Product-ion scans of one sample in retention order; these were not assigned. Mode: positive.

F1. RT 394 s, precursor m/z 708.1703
mass: 184.073; h: 999
mass: 708.160; h: 479
mass: 124.999; h: 280
mass: 200.953; h: 268
mass: 185.076; h: 134
mass: 674.842; h: 73
mass: 343.220; h: 71
mass: 368.773; h: 70
mass: 413.067; h: 67
mass: 377.242; h: 65
mass: 500.872; h: 65
mass: 98.991; h: 64
mass: 201.959; h: 59
mass: 706.575; h: 58

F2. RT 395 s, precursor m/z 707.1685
mass: 184.073; h: 999
mass: 707.173; h: 446
mass: 226.952; h: 49
mass: 565.539; h: 45
mass: 242.943; h: 43
mass: 185.073; h: 42
mass: 703.658; h: 40

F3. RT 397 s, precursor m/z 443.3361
mass: 443.337; h: 999
mass: 128.958; h: 156
mass: 441.317; h: 137
mass: 130.157; h: 101
mass: 242.934; h: 98
mass: 99.079; h: 91
mass: 207.084; h: 84
mass: 427.306; h: 84
mass: 369.084; h: 79
mass: 440.245; h: 79
mass: 441.176; h: 62

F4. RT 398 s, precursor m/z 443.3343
mass: 443.336; h: 999
mass: 441.316; h: 106
mass: 385.290; h: 64
mass: 371.239; h: 55
mass: 400.246; h: 54
mass: 184.882; h: 49
mass: 255.081; h: 47
mass: 326.252; h: 45
mass: 224.870; h: 44
mass: 229.084; h: 42
mass: 175.114; h: 40
mass: 217.115; h: 40
mass: 341.270; h: 39
mass: 211.807; h: 38

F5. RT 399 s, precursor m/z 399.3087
mass: 399.308; h: 999
mass: 184.078; h: 52
mass: 311.296; h: 48
mass: 397.295; h: 46
mass: 184.890; h: 44
mass: 283.265; h: 32
mass: 149.063; h: 28
mass: 110.026; h: 27
mass: 129.001; h: 26
mass: 209.920; h: 26
mass: 86.096; h: 22
mass: 301.108; h: 22
mass: 91.051; h: 13

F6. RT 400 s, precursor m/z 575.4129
mass: 575.415; h: 999
mass: 158.963; h: 60
mass: 184.894; h: 57
mass: 573.389; h: 51
mass: 338.129; h: 43
mass: 343.228; h: 38
mass: 200.956; h: 38
mass: 267.035; h: 36
mass: 279.154; h: 31
mass: 186.891; h: 31
mass: 292.120; h: 31
mass: 405.296; h: 30
mass: 164.071; h: 29
mass: 224.884; h: 28

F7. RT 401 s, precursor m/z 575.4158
mass: 575.417; h: 999
mass: 162.908; h: 38
mass: 184.894; h: 38
mass: 228.958; h: 36
mass: 218.924; h: 36
mass: 174.020; h: 34
mass: 350.843; h: 33
mass: 135.001; h: 33
mass: 327.011; h: 33
mass: 346.794; h: 31
mass: 405.111; h: 29
mass: 235.133; h: 27
mass: 421.234; h: 26
mass: 306.824; h: 25

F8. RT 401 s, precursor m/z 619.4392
mass: 540.004; h: 999
mass: 619.441; h: 429
mass: 477.989; h: 272
mass: 558.020; h: 260
mass: 455.985; h: 219
mass: 475.990; h: 200
mass: 393.969; h: 145
mass: 415.967; h: 96
mass: 329.956; h: 87
mass: 413.976; h: 84
mass: 289.938; h: 73
mass: 351.967; h: 68
mass: 411.984; h: 66
mass: 541.017; h: 61

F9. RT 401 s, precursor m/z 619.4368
mass: 540.007; h: 999
mass: 619.441; h: 699
mass: 477.991; h: 576
mass: 455.986; h: 468
mass: 475.990; h: 402
mass: 393.972; h: 332
mass: 558.016; h: 329
mass: 331.950; h: 328
mass: 541.013; h: 225
mass: 456.989; h: 163
mass: 413.973; h: 125
mass: 415.973; h: 125
mass: 395.968; h: 112
mass: 353.951; h: 106

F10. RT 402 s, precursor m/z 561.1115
mass: 184.891; h: 999
mass: 561.114; h: 897
mass: 154.970; h: 761
mass: 255.046; h: 556
mass: 281.293; h: 545
mass: 536.193; h: 545
mass: 552.266; h: 511
mass: 455.141; h: 488
mass: 295.093; h: 454
mass: 427.320; h: 454
mass: 478.161; h: 454
mass: 158.964; h: 431
mass: 148.954; h: 420
mass: 559.290; h: 420

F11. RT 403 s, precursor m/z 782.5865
mass: 184.074; h: 999
mass: 146.984; h: 267
mass: 600.510; h: 92
mass: 598.553; h: 87
mass: 86.096; h: 83
mass: 722.544; h: 79
mass: 310.927; h: 78
mass: 599.500; h: 70
mass: 200.956; h: 70
mass: 378.915; h: 69
mass: 779.530; h: 62
mass: 124.999; h: 58
mass: 174.954; h: 52
mass: 577.537; h: 52

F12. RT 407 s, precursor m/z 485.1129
mass: 485.115; h: 999
mass: 283.265; h: 111
mass: 209.117; h: 80
mass: 184.886; h: 73
mass: 262.866; h: 65
mass: 199.112; h: 62
mass: 302.070; h: 62
mass: 90.975; h: 60
mass: 350.324; h: 60
mass: 393.114; h: 59
mass: 482.489; h: 59
mass: 483.274; h: 48
mass: 264.260; h: 46
mass: 216.919; h: 45

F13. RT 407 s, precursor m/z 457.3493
mass: 457.354; h: 999
mass: 184.890; h: 321
mass: 185.890; h: 260
mass: 128.954; h: 112
mass: 89.079; h: 95
mass: 167.107; h: 91
mass: 394.007; h: 87
mass: 119.087; h: 74
mass: 262.872; h: 74
mass: 455.256; h: 70
mass: 88.075; h: 68
mass: 417.213; h: 68
mass: 438.054; h: 68
mass: 320.868; h: 65

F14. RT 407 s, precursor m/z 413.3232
mass: 413.321; h: 999
mass: 119.086; h: 125
mass: 299.231; h: 101
mass: 107.087; h: 96
mass: 81.069; h: 78
mass: 245.158; h: 78
mass: 215.028; h: 76
mass: 371.096; h: 66
mass: 315.166; h: 55
mass: 99.082; h: 53
mass: 124.998; h: 53

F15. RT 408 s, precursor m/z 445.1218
mass: 443.333; h: 999
mass: 149.044; h: 204
mass: 359.027; h: 110
mass: 184.889; h: 84
mass: 355.080; h: 82
mass: 193.157; h: 77
mass: 167.058; h: 72
mass: 427.222; h: 69
mass: 360.028; h: 64
mass: 234.004; h: 59
mass: 123.036; h: 52
mass: 389.264; h: 49
mass: 399.229; h: 49
mass: 210.957; h: 46

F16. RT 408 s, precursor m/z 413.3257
mass: 413.325; h: 999
mass: 107.970; h: 93
mass: 192.131; h: 84
mass: 209.112; h: 76
mass: 140.060; h: 72
mass: 169.085; h: 69
mass: 213.008; h: 69
mass: 80.946; h: 65
mass: 109.071; h: 65
mass: 182.974; h: 64
mass: 371.159; h: 64
mass: 411.320; h: 60
mass: 265.988; h: 57
mass: 345.244; h: 57

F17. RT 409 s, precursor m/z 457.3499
mass: 457.351; h: 999
mass: 184.887; h: 448
mass: 455.324; h: 111
mass: 417.177; h: 94
mass: 211.203; h: 87
mass: 252.877; h: 85
mass: 436.494; h: 72
mass: 342.762; h: 68
mass: 321.068; h: 66
mass: 184.978; h: 65
mass: 128.954; h: 63
mass: 304.191; h: 59
mass: 242.841; h: 53
mass: 198.896; h: 44

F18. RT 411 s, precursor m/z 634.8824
mass: 226.952; h: 999
mass: 158.964; h: 232
mass: 294.863; h: 186
mass: 362.849; h: 176
mass: 90.977; h: 148
mass: 282.292; h: 144
mass: 264.277; h: 126
mass: 215.146; h: 111
mass: 532.435; h: 105
mass: 536.179; h: 96
mass: 325.161; h: 92
mass: 184.885; h: 90
mass: 275.162; h: 90
mass: 264.240; h: 88

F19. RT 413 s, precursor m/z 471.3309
mass: 471.332; h: 999
mass: 200.953; h: 478
mass: 83.061; h: 120
mass: 90.978; h: 103
mass: 346.198; h: 103
mass: 429.280; h: 86
mass: 257.072; h: 81
mass: 106.973; h: 75
mass: 340.224; h: 75
mass: 454.242; h: 73
mass: 184.891; h: 62
mass: 294.183; h: 58
mass: 215.182; h: 49

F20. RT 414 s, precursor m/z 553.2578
mass: 553.257; h: 999
mass: 550.628; h: 637
mass: 551.631; h: 446
mass: 216.927; h: 162
mass: 419.183; h: 125
mass: 175.039; h: 112
mass: 305.181; h: 110
mass: 192.109; h: 107
mass: 299.358; h: 102
mass: 297.228; h: 99
mass: 294.285; h: 95
mass: 207.166; h: 84
mass: 90.976; h: 72
mass: 238.930; h: 72

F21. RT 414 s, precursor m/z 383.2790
mass: 383.276; h: 999
mass: 90.976; h: 126
mass: 201.156; h: 124
mass: 182.906; h: 111
mass: 295.118; h: 108
mass: 311.090; h: 108
mass: 143.017; h: 98
mass: 270.143; h: 96
mass: 344.209; h: 91
mass: 365.186; h: 91
mass: 105.069; h: 86
mass: 195.175; h: 83
mass: 235.097; h: 73
mass: 218.091; h: 71

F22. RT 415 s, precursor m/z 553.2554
mass: 553.260; h: 999
mass: 550.631; h: 934
mass: 551.628; h: 417
mass: 550.374; h: 138
mass: 544.789; h: 120
mass: 181.088; h: 118
mass: 90.975; h: 114
mass: 284.814; h: 105
mass: 478.291; h: 105
mass: 131.073; h: 103
mass: 223.096; h: 100
mass: 123.043; h: 96
mass: 222.224; h: 94
mass: 259.159; h: 91

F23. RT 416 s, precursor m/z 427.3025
mass: 427.305; h: 999
mass: 158.966; h: 576
mass: 425.285; h: 576
mass: 90.977; h: 295
mass: 315.121; h: 210
mass: 226.956; h: 174
mass: 301.144; h: 113
mass: 358.164; h: 80
mass: 189.013; h: 71
mass: 83.061; h: 65
mass: 215.060; h: 60
mass: 202.129; h: 55
mass: 261.125; h: 52
mass: 384.201; h: 52

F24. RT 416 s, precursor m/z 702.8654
mass: 226.952; h: 999
mass: 184.074; h: 400
mass: 158.964; h: 158
mass: 362.927; h: 112
mass: 90.979; h: 87
mass: 185.076; h: 72
mass: 362.851; h: 56
mass: 294.937; h: 42

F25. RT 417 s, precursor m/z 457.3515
mass: 457.350; h: 999
mass: 184.891; h: 390
mass: 90.974; h: 165
mass: 455.331; h: 111
mass: 433.834; h: 102
mass: 223.132; h: 97
mass: 417.206; h: 97
mass: 144.006; h: 89
mass: 244.130; h: 82
mass: 399.359; h: 80
mass: 232.992; h: 78
mass: 252.875; h: 78
mass: 325.029; h: 76
mass: 255.061; h: 72

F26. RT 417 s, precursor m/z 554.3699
mass: 554.373; h: 999
mass: 551.630; h: 606
mass: 226.952; h: 494
mass: 216.924; h: 289
mass: 158.966; h: 122
mass: 552.631; h: 122
mass: 451.273; h: 118
mass: 551.962; h: 109
mass: 284.814; h: 105
mass: 297.256; h: 103
mass: 217.085; h: 98
mass: 299.345; h: 90
mass: 486.983; h: 90
mass: 102.057; h: 87

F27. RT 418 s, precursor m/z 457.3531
mass: 457.350; h: 999
mass: 184.889; h: 233
mass: 119.086; h: 147
mass: 185.890; h: 117
mass: 455.316; h: 107
mass: 144.925; h: 88
mass: 389.088; h: 80
mass: 454.360; h: 78
mass: 171.969; h: 74
mass: 454.893; h: 72
mass: 109.063; h: 70
mass: 283.258; h: 65
mass: 251.130; h: 63
mass: 293.147; h: 59

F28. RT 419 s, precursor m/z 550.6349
mass: 550.632; h: 999
mass: 298.347; h: 76
mass: 547.407; h: 69
mass: 158.963; h: 57
mass: 200.958; h: 51
mass: 335.260; h: 51
mass: 247.921; h: 50
mass: 97.069; h: 46
mass: 107.048; h: 46
mass: 174.093; h: 41
mass: 201.167; h: 39
mass: 177.088; h: 37
mass: 237.110; h: 36
mass: 212.979; h: 35

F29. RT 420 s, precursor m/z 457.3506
mass: 457.349; h: 999
mass: 184.892; h: 204
mass: 252.875; h: 88
mass: 436.241; h: 74
mass: 320.867; h: 62
mass: 184.077; h: 61
mass: 111.081; h: 58
mass: 120.974; h: 56
mass: 340.867; h: 55
mass: 270.314; h: 45
mass: 356.246; h: 45
mass: 189.012; h: 43
mass: 437.401; h: 43
mass: 455.291; h: 43

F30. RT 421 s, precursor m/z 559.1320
mass: 559.131; h: 999
mass: 80.947; h: 61
mass: 158.964; h: 51
mass: 128.956; h: 45
mass: 283.269; h: 33
mass: 357.149; h: 32
mass: 226.951; h: 31
mass: 283.058; h: 30
mass: 288.151; h: 28
mass: 90.975; h: 28
mass: 357.067; h: 28
mass: 284.812; h: 25
mass: 285.004; h: 21
mass: 299.066; h: 21

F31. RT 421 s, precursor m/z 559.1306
mass: 559.130; h: 999
mass: 311.295; h: 29
mass: 90.977; h: 24
mass: 226.951; h: 22
mass: 301.060; h: 20
mass: 223.061; h: 16
mass: 216.921; h: 13
mass: 287.002; h: 12
mass: 80.948; h: 11
mass: 200.950; h: 10
mass: 299.070; h: 9
mass: 357.065; h: 9
mass: 389.144; h: 8
mass: 445.337; h: 7

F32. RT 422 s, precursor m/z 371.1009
mass: 285.008; h: 999
mass: 266.996; h: 587
mass: 299.063; h: 527
mass: 369.295; h: 451
mass: 281.050; h: 290
mass: 268.979; h: 254
mass: 282.060; h: 143
mass: 287.011; h: 134
mass: 303.023; h: 130
mass: 149.043; h: 125
mass: 301.060; h: 109
mass: 91.059; h: 107
mass: 300.066; h: 93
mass: 355.068; h: 90

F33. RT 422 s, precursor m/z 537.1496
mass: 355.070; h: 999
mass: 200.951; h: 628
mass: 225.043; h: 496
mass: 285.009; h: 482
mass: 299.060; h: 482
mass: 266.998; h: 480
mass: 256.262; h: 386
mass: 357.073; h: 348
mass: 356.067; h: 314
mass: 300.064; h: 231
mass: 223.063; h: 195
mass: 311.293; h: 181
mass: 287.006; h: 157
mass: 286.010; h: 139

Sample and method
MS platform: maXis
Run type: blank
Method: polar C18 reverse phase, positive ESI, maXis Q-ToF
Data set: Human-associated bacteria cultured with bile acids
